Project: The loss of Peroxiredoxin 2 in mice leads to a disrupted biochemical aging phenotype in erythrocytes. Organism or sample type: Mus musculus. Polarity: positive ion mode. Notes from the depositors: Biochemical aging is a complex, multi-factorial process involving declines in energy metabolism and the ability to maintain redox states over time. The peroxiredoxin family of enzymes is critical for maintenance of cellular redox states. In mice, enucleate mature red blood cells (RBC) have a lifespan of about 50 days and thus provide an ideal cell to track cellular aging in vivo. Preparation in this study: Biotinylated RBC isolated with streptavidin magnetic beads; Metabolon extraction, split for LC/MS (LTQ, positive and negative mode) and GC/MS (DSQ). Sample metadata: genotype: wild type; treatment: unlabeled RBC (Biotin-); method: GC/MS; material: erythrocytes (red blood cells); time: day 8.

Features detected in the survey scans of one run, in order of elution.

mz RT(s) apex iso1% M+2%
76.1 792 6.3e4 - -
193.3 793 6.6e4 - -
96.3 793 8.3e4 - -
325.2 793 6.8e4 - -
311.4 794 2.0e5 - -
93.2 794 9.6e4 - -
327.1 795 6.8e4 - -
221.2 795 1.3e5 - -
221.4 795 7.3e4 - -
191.1 796 1.2e5 - -
69.0 796 6.6e4 - -
193.4 796 6.8e4 - -
193.1 796 9.3e4 - -
206.3 797 1.6e5 - -
156.1 797 6.9e4 - -
341.9 797 7.7e4 - -
72.5 798 2.1e5 - -
74.6 798 8.5e4 - -
95.1 798 8.5e4 - -
325.0 798 6.4e4 - -
278.6 798 6.2e4 28 -
66.1 799 7.1e4 - -
148.2 799 1.1e5 - -
312.4 799 6.2e4 - -
71.2 799 7.6e4 - -
310.4 799 6.8e4 - -
95.6 800 9.5e4 - -
283.1 800 8.7e4 - -
131.2 800 6.5e4 - -
96.1 800 1.0e5 - -
355.2 800 6.2e4 - -
129.0 800 8.5e4 - -
299.1 801 1.2e5 - -
220.8 801 7.7e4 - -
146.7 801 2.1e5 - -
133.1 801 1.2e5 - -
282.1 801 1.0e5 - -
300.4 801 6.3e4 - -
273.3 802 1.7e5 - -
74.2 802 1.6e5 - -
